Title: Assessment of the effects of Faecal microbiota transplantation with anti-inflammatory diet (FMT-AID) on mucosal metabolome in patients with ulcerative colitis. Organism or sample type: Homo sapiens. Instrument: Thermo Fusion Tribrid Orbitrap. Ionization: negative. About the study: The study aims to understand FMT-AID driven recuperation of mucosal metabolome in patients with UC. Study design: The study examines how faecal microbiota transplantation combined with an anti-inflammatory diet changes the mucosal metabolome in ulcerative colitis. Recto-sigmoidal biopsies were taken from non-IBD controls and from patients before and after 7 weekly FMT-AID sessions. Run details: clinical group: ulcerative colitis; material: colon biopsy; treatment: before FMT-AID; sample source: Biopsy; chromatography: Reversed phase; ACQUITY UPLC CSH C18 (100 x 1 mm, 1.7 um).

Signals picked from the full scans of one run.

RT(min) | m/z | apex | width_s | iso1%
7.50 | 119.0501 | 5.1e4 | 9 | -
7.50 | 353.1009 | 4.3e4 | 5 | -
7.50 | 363.0013 | 4.0e4 | 9 | -
7.50 | 264.9811 | 2.8e4 | 5 | -
7.50 | 187.0377 | 2.6e4 | 7 | -
7.50 | 369.0182 | 2.5e4 | 9 | -
7.50 | 223.0144 | 2.4e4 | 9 | -
7.50 | 255.0252 | 2.2e4 | 7 | -
7.50 | 256.0286 | 1.7e4 | 62 | -
7.50 | 430.9887 | 1.6e4 | 9 | -
7.50 | 437.0057 | 8.8e3 | 7 | -
7.50 | 192.0666 | 6.1e3 | 12 | -
7.50 | 363.1663 | 6.0e3 | 7 | -
7.50 | 259.1188 | 5.9e3 | 21 | -
7.53 | 473.2255 | 2.5e4 | 7 | -
7.53 | 165.0516 | 1.7e4 | 9 | -
7.53 | 261.0982 | 1.7e4 | 7 | -
7.53 | 90.9958 | 1.7e4 | 27 | -
7.53 | 498.9763 | 6.8e3 | 9 | -
7.56 | 319.0956 | 3.3e4 | 14 | -
7.56 | 525.2358 | 3.3e4 | 14 | 36
7.56 | 321.0935 | 1.2e4 | 20 | -
7.56 | 346.1145 | 1.1e4 | 11 | -
7.56 | 330.2037 | 1.1e4 | 14 | -
7.56 | 305.0183 | 1.0e4 | 89 | -
7.59 | 91.0129 | 4.0e4 | 14 | -
7.59 | 247.1189 | 2.7e4 | 18 | -
7.59 | 147.0450 | 1.7e4 | 12 | -
7.59 | 250.0335 | 1.5e4 | 9 | -
7.59 | 300.1930 | 1.3e4 | 12 | -
7.59 | 130.9288 | 1.1e4 | 89 | -
7.59 | 314.2088 | 8.4e3 | 12 | -
7.59 | 379.0505 | 6.5e3 | 14 | -
7.59 | 134.9217 | 6.1e3 | 11 | -
7.59 | 198.0408 | 4.8e3 | 9 | -
7.62 | 209.0456 | 2.4e4 | 12 | -
7.62 | 275.1138 | 2.1e4 | 9 | -
7.62 | 684.3192 | 1.7e4 | 7 | -
7.62 | 125.0970 | 1.2e4 | 14 | -
7.62 | 324.8824 | 7.2e3 | 11 | -
7.62 | 185.9112 | 6.9e3 | 27 | -
7.62 | 365.1284 | 5.5e3 | 14 | -
7.62 | 266.5379 | 5.5e3 | 9 | -
7.65 | 204.0666 | 8.8e4 | 9 | -
7.65 | 241.0719 | 8.0e4 | 7 | -
7.65 | 227.1289 | 6.4e4 | 9 | -
7.65 | 263.0538 | 4.4e4 | 7 | -
7.65 | 91.0129 | 3.8e4 | 16 | -
7.65 | 181.9917 | 2.8e4 | 73 | -
7.65 | 261.1345 | 2.3e4 | 11 | -
7.68 | 283.1189 | 4.9e4 | 16 | -
7.68 | 674.3733 | 3.0e4 | 7 | -
7.68 | 209.0820 | 1.9e4 | 21 | -
7.68 | 112.9877 | 1.2e4 | 41 | -
7.68 | 283.1553 | 9.4e3 | 30 | -
7.68 | 221.0103 | 7.9e3 | 21 | -
7.68 | 155.0349 | 7.6e3 | 39 | -
7.68 | 438.9789 | 6.0e3 | 37 | -
7.71 | 91.0132 | 3.0e4 | 16 | -
7.71 | 348.1930 | 2.5e4 | 7 | -
7.71 | 262.9119 | 1.4e4 | 226 | -
7.71 | 206.0823 | 1.2e4 | 7 | -
7.71 | 164.0716 | 8.1e3 | 12 | -
7.71 | 371.2302 | 6.6e3 | 7 | -
7.74 | 208.0616 | 4.2e4 | 34 | -
7.74 | 157.0505 | 3.1e4 | 376 | -
7.74 | 558.3147 | 3.0e4 | 7 | -
7.74 | 247.0825 | 2.4e4 | 11 | -
7.74 | 247.0225 | 1.8e4 | 7 | -
7.74 | 135.0450 | 1.5e4 | 286 | -
7.74 | 173.5387 | 1.5e4 | 44 | -
7.74 | 447.2616 | 1.3e4 | 9 | -
7.74 | 358.1985 | 1.3e4 | 12 | -
7.74 | 146.9829 | 6.5e3 | 21 | -
7.74 | 264.0127 | 6.0e3 | 18 | -
7.74 | 178.0509 | 5.0e3 | 12 | -
7.77 | 144.0454 | 5.7e4 | 18 | -
7.77 | 338.1724 | 1.9e4 | 9 | -
7.77 | 228.9942 | 1.4e4 | 50 | -
7.77 | 342.2400 | 1.0e4 | 14 | -
7.77 | 330.9209 | 7.5e3 | 50 | -
7.77 | 184.0979 | 7.0e3 | 23 | -
7.77 | 339.8779 | 6.5e3 | 23 | -
7.77 | 174.9308 | 6.2e3 | 11 | -
7.77 | 153.0556 | 6.1e3 | 12 | -
7.80 | 322.1145 | 3.0e4 | 208 | -
7.80 | 112.9990 | 1.6e4 | 27 | -
7.80 | 89.0250 | 1.6e4 | 18 | -
7.80 | 389.1332 | 1.5e4 | 7 | -
7.80 | 367.1513 | 1.4e4 | 7 | -
7.80 | 364.1880 | 1.2e4 | 20 | -
7.80 | 174.9604 | 9.3e3 | 30 | -
7.80 | 100.9348 | 8.8e3 | 37 | -
7.80 | 114.0559 | 8.4e3 | 153 | -
7.80 | 228.1242 | 7.8e3 | 36 | -
7.80 | 188.0353 | 7.2e3 | 11 | -
7.80 | 142.9960 | 6.3e3 | 12 | -
7.80 | 102.9377 | 5.9e3 | 21 | -
7.80 | 100.9223 | 5.2e3 | 9 | -
7.83 | 138.0195 | 5.1e4 | 12 | -
